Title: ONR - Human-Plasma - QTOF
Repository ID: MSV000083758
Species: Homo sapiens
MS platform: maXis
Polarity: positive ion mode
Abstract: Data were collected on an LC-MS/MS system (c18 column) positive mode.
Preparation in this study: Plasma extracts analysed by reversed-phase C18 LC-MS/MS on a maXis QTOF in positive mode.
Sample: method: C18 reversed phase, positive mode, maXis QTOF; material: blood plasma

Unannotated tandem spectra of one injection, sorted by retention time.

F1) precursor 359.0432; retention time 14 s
96.9221 4
98.9179 4
112.8962 10
114.8919 4
126.9726 6
132.0035 23
134.0183 4
138.0532 4
146.0202 13
160.0357 3
164.9250 3
175.0453 3
178.0063 3
180.9015 3
189.0598 6
199.9905 24
200.9919 3
203.0763 4
204.0241 30
211.9981 2
226.0062 9
228.0208 4
241.0184 3
243.0352 5
255.0341 22
256.0380 3
257.0475 15
269.0489 100
270.0503 10
271.0496 3
283.0277 4
287.0590 5
301.0387 41
302.0475 3
315.0541 8
359.0431 62

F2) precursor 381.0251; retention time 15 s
80.9480 35
82.9453 4
96.9207 3
112.8950 8
114.8951 3
132.0023 4
134.0204 4
138.9059 11
144.9843 3
160.0349 3
164.9288 15
196.8683 3
198.8611 7
199.9898 29
203.0524 100
204.0548 5
206.8942 4
207.0131 10
214.8900 3
216.8888 3
221.0589 3
255.0320 18
256.0341 3
269.0472 5
283.0329 5
309.0363 4
323.0208 20
335.0191 6
337.0346 10
381.0222 24

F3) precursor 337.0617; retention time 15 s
80.9482 4
82.9452 4
96.9225 12
103.9841 4
132.0029 43
138.0529 9
145.9794 4
146.0186 30
147.0243 4
160.0352 14
162.0489 8
164.0280 6
164.9292 4
175.0462 19
178.0091 22
180.9052 6
182.0433 7
189.0602 6
190.0071 3
191.0750 4
203.0486 4
203.0768 32
204.0242 63
205.0258 4
217.0552 7
221.0519 8
221.0867 3
233.0497 16
235.0655 4
247.0658 9
261.0473 15
265.0672 3
279.0563 63
280.0605 6
293.0725 4
337.0615 100

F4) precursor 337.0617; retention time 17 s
96.9221 3
103.9837 5
117.9862 2
132.0032 53
134.0186 3
138.0526 13
145.9801 2
146.0191 42
147.0226 2
160.0335 6
164.0291 7
174.0123 3
175.0457 21
178.0087 24
182.0424 5
187.0443 2
189.0620 7
190.0079 5
203.0399 5
203.0759 33
204.0244 70
204.0800 2
205.0287 4
217.0563 10
221.0511 14
221.0892 4
233.0515 19
235.0644 8
247.0654 10
261.0460 12
265.0671 3
278.0486 2
279.0563 71
280.0589 7
293.0734 4
337.0619 100

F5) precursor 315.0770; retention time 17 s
114.0539 1
124.0358 1
132.0645 1
137.1035 1
138.0510 1
154.0098 2
156.0247 1
160.0591 1
166.0686 1
182.0407 22
183.0440 1
211.0669 1
225.0805 1
239.0623 3
256.0657 1
257.0722 16
258.0746 1
271.0876 1
315.0769 100

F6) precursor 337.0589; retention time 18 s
103.9846 4
117.9855 3
132.0016 63
134.0193 5
138.0513 14
145.9807 3
146.0171 42
160.0339 7
164.0282 2
174.0101 3
175.0437 24
176.0266 3
177.0613 3
178.0070 26
182.0391 5
187.0440 3
189.0595 9
190.0092 4
191.0722 3
203.0747 43
204.0224 78
205.0242 5
217.0551 8
221.0480 12
221.0838 7
222.0332 2
231.0575 3
233.0484 21
235.0629 8
247.0631 7
261.0432 15
279.0545 66
280.0561 7
289.0610 3
293.0725 3
337.0577 100

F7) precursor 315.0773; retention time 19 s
124.0355 1
132.0639 2
136.0355 1
137.1042 1
138.0511 1
154.0099 3
156.0250 1
160.0603 1
166.0698 1
168.0250 1
182.0410 22
183.0452 2
199.0663 1
211.0674 1
225.0839 1
239.0625 4
253.0766 1
256.0637 1
257.0724 17
258.0761 1
271.0891 1
315.0772 100

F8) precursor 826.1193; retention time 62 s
188.0715 35
189.0754 4
203.0514 2
205.0975 13
249.0600 8
250.0660 3
622.0287 100
623.0331 14
624.0411 3
644.0060 3

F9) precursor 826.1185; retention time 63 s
146.0596 2
188.0705 36
189.0748 5
203.0536 2
205.0969 12
206.1027 2
249.0606 5
622.0298 100
623.0298 16
624.0247 3

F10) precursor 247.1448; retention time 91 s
118.0651 58
119.0714 5
142.0647 4
143.0718 18
144.0800 37
145.0827 8
146.0601 100
147.0641 20
160.0698 4
170.0608 16
188.0695 43
189.0782 8

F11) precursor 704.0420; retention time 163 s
90.9750 5
602.0322 5
644.0079 100
645.0147 10

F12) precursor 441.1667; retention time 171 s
217.0805 5
265.0988 7
321.1224 33
322.1249 7
336.1438 4
379.1875 7
395.1614 100
396.1608 23
397.1627 8

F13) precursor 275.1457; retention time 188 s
84.9601 7
92.0503 40
95.0627 9
108.0448 48
122.0704 12
124.0874 100
156.0107 36
186.0325 31
204.0435 33
213.1136 29
273.1310 39

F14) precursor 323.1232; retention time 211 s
220.0908 4
323.1227 100

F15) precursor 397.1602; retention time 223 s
185.0770 1
361.1842 8
362.1874 1
397.1599 100

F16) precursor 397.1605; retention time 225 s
97.0263 1
361.1833 7
362.1833 1
363.1903 1
397.1602 100

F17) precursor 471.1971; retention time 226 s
259.1175 1
435.2207 9
436.2242 2
471.1971 100

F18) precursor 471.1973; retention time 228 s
113.0193 1
183.1001 1
259.1153 1
435.2211 10
436.2265 2
471.1969 100

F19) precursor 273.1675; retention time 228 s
206.8956 2
232.9298 2
271.1505 17
273.1675 100

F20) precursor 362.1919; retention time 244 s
362.1929 100
362.6882 24

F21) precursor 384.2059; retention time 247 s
84.1097 22
331.2180 14
384.2054 100

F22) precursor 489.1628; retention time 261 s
220.9337 2
345.1847 9
361.1856 3
379.1509 4
453.1849 11
455.1805 6
489.1628 100

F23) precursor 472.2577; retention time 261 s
142.9386 1
218.0949 2
365.1642 1
469.2517 2
472.2569 100

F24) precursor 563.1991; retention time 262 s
345.1869 1
351.1216 1
389.2357 1
453.1857 1
491.2470 2
527.2247 9
528.2310 2
529.2234 3
563.1992 100

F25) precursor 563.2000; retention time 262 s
345.1877 1
395.1456 1
491.2460 1
492.2546 1
527.2244 10
528.2304 2
529.2198 3
563.1992 100

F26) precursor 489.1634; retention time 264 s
133.0853 1
177.1129 1
179.1066 1
271.1522 4
277.0774 1
345.1883 3
417.2126 4
442.2730 1
453.1876 14
454.1885 3
455.1853 5
487.2535 2
489.1635 100

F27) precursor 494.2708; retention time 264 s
155.0701 2
193.0326 4
202.0626 3
203.0146 2
233.0263 4
235.0383 2
259.0424 2
320.1313 29
321.1354 7
332.2177 3
362.1401 4
417.2104 2
453.1853 4
455.1853 8
456.1859 3
491.1605 94
491.2682 3
492.1640 34
492.2978 6
494.2709 100

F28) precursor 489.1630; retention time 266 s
140.0693 1
349.0266 2
355.0444 3
367.0374 1
385.0460 2
386.0551 1
417.2053 2
453.1877 11
454.1888 2
455.1812 4
489.1622 100

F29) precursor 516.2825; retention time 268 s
342.1040 6
400.9575 5
431.2208 7
432.2168 11
513.3000 17
514.2972 27
516.2836 100

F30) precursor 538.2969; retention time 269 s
535.2937 3
538.2958 100

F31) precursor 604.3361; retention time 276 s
166.0861 2
434.9078 2
604.3346 100

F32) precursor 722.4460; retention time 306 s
86.0984 4
113.0749 4
120.0837 4
211.1473 4
223.1040 4
470.2902 4
640.3666 8
641.3669 7
722.4448 100

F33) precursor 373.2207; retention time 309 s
270.4755 9
373.2198 100

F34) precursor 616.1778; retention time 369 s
245.9381 1
331.9518 1
353.9577 1
413.9799 1
415.9763 1
455.9947 1
475.9915 1
477.9890 2
498.1509 2
499.1639 1
540.0062 4
543.1428 1
555.1610 2
556.1693 1
557.1641 39
558.0189 2
558.1682 17
559.1746 2
601.1545 2
614.1809 7
616.1776 100

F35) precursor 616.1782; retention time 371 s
393.9638 1
475.9938 2
477.9860 1
498.1500 2
540.0058 4
543.1549 1
555.1667 4
557.1651 37
558.0234 1
558.1683 13
559.1666 2
614.1805 7
616.1769 100

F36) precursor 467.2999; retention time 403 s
369.2086 5
464.2761 5
465.2785 15
467.2982 100

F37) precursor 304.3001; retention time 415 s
83.0870 5
91.0546 100
212.2374 98
213.2438 14
304.2981 69

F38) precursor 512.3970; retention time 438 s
86.0965 5
104.1064 23
124.9999 6
184.0738 100
185.0765 7
255.2332 16
312.2902 21
313.2954 13
327.2897 10
510.3521 12

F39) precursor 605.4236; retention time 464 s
184.0734 19
605.4229 100

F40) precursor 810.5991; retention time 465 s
146.9809 2
184.0733 100
185.0761 11
808.5679 2
810.6036 11
